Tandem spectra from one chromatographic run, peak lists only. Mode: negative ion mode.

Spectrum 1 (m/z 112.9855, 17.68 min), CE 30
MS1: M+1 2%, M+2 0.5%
50.1592 85
58.1701 95
86.6184 88
92.2838 100

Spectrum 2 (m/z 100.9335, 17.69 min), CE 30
53.8136 94
73.1427 84
80.5233 90
90.5239 85
99.4116 100

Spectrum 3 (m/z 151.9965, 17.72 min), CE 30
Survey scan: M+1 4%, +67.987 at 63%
57.6503 66
63.0926 68
70.2568 85
78.4146 70
84.9903 92
97.4386 100
101.1129 77
105.4146 70

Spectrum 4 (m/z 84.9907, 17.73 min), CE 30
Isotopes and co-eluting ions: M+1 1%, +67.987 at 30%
54.9247 89
56.8318 98
57.9613 100
66.4896 87

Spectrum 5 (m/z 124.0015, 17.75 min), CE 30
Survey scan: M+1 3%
51.7937 70
53.8992 77
56.1212 92
63.3095 69
72.4598 70
84.8578 68
89.4905 81
92.6082 73
97.4417 100
116.2218 71
122.4528 79

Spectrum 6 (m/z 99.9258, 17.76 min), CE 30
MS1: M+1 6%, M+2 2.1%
69.9865 1
99.9257 100

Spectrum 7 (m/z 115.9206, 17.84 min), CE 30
59.1494 100
101.2530 100

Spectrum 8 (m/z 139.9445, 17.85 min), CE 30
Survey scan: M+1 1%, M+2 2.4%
52.8326 34
54.1766 42
54.5657 37
55.5083 39
63.6899 40
64.2140 39
68.3245 42
70.6188 52
84.5238 38
99.9257 100

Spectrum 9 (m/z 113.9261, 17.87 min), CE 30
73.3360 81
75.8666 81
97.4382 100
99.9011 89

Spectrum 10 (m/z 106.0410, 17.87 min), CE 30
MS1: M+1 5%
53.4297 93
63.8615 95
75.0250 100
87.2992 98
94.1182 98

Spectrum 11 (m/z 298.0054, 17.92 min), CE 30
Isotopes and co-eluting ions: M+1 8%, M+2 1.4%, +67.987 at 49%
56.9958 61
80.0118 15
124.0010 53
145.9833 100
189.9721 15
231.0009 13
283.0146 12

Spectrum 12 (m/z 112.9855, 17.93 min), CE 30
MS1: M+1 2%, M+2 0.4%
50.5578 85
70.8695 92
71.8083 100
90.7409 95
90.9628 97
98.4509 88
99.9597 85

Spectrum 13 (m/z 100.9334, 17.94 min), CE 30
52.4564 91
56.7425 88
62.8927 100
97.9442 79

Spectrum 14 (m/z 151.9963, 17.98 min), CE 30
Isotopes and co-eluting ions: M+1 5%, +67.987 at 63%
70.2549 85
84.9907 100
97.4409 77
123.4079 62

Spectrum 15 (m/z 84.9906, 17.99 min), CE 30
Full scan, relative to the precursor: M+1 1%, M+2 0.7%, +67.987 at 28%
51.1102 89
62.9910 85
70.4399 100

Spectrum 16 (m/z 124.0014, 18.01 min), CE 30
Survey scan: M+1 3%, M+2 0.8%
57.6270 78
57.6602 87
69.6403 92
72.1148 89
84.2961 100

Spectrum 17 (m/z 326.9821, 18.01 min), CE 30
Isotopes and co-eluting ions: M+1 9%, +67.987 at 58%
56.9957 100
61.9049 9
65.0317 8
70.0153 14
80.0118 23
84.9904 28
100.9858 16
124.0013 88
167.9913 21
173.9784 70
191.0070 28
191.9892 18
241.9657 29

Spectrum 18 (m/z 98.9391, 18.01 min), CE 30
97.0730 8
98.9390 100

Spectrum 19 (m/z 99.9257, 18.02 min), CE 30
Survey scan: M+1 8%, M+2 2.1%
99.9256 100

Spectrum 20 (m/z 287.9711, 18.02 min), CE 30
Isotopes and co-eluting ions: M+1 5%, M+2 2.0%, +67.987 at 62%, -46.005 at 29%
84.9905 100
112.9853 7
151.9965 16
152.9781 7

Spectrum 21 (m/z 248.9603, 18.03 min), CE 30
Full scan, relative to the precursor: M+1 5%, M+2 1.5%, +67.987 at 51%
68.9956 4
112.9854 100

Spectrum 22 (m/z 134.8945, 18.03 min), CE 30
53.9824 4
97.9563 5
134.8944 100

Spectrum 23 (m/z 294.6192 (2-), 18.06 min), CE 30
68.5456 8
79.9572 30
96.9599 14
97.4390 5
98.9549 2
130.9834 14
149.0608 11
158.9783 43
192.0266 2
214.0798 2
226.9660 6
229.0172 13
236.1035 3
240.8882 2
294.6188 100
360.2208 31
361.2240 4

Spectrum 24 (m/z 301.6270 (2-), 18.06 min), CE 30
59.7008 3
67.9295 23
74.9616 8
79.9573 45
81.5888 4
96.9216 3
96.9598 15
97.4408 11
100.9255 4
102.9566 4
104.9540 3
112.9856 5
114.3099 3
116.9287 3
162.5283 4
164.9267 5
176.9422 6
187.9417 10
188.9422 43
189.9411 7
193.7218 3
231.9313 6
232.9325 22
233.9321 9
283.5036 3
301.6254 100
360.2211 34
361.2259 5
562.7746 4

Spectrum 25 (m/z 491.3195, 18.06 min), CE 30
84.9905 13
96.9600 74
112.9855 8
151.9969 4
219.9855 3
220.9654 3
287.9714 5
491.3203 100

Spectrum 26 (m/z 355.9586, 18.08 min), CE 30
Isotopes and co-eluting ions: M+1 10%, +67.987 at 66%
53.9594 13
79.9568 12
84.9905 100
85.0206 13
112.9853 19
151.9964 26
152.9779 23
201.8460 11
220.9655 13
309.1404 14

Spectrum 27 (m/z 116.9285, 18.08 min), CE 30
53.3263 55
69.5519 100
97.4381 100
112.9741 67

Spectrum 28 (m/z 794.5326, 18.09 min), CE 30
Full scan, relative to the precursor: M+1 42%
60.0214 3
77.0393 3
96.9599 46
209.8392 3
344.8768 4
794.5315 100

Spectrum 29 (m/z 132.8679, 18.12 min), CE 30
51.3807 71
64.4344 84
64.8402 86
66.6776 92
80.1306 83
97.4374 100

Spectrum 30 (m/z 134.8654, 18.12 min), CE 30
53.2401 66
54.7832 65
55.7308 69
56.1463 71
62.3968 63
97.4404 100
134.8653 89

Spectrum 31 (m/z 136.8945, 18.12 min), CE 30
62.7983 42
69.4101 81
69.4136 100
97.4384 59
108.8993 87
136.8938 68

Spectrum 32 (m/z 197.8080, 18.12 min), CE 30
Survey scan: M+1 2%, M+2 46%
160.8419 36
162.8389 98
197.8077 100

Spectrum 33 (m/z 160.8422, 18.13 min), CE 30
125.8730 2
157.8631 1
160.8419 100

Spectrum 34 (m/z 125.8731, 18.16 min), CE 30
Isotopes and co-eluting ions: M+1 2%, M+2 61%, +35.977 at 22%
57.4576 85
61.9035 78
68.4238 73
69.5496 100
69.5527 99
97.4375 92

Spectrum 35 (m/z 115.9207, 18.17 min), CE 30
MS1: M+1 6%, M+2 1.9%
52.7878 84
71.2537 97
95.5312 79
97.4382 100
111.8809 78

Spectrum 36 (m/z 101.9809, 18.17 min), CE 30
54.7659 45
59.5686 42
69.2943 76
69.2977 93
97.4375 100
97.4432 74

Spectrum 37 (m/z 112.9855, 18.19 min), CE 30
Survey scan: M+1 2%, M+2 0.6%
50.3413 93
62.8892 92
62.9593 98
70.3753 100
73.7200 93
74.9423 97

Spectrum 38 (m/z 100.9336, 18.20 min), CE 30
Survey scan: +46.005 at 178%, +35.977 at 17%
54.7591 85
56.8076 83
59.7845 99
69.8933 85
75.2621 92
79.9808 100
87.1119 97

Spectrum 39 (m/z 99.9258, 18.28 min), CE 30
51.0096 2
62.2829 2
69.9873 3
99.9257 100

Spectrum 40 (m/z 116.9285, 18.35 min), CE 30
64.5957 64
69.5483 100
80.4710 69
95.4806 70
97.4404 82
113.2712 68

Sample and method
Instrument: Thermo Scientific Q Exactive Plus
Repository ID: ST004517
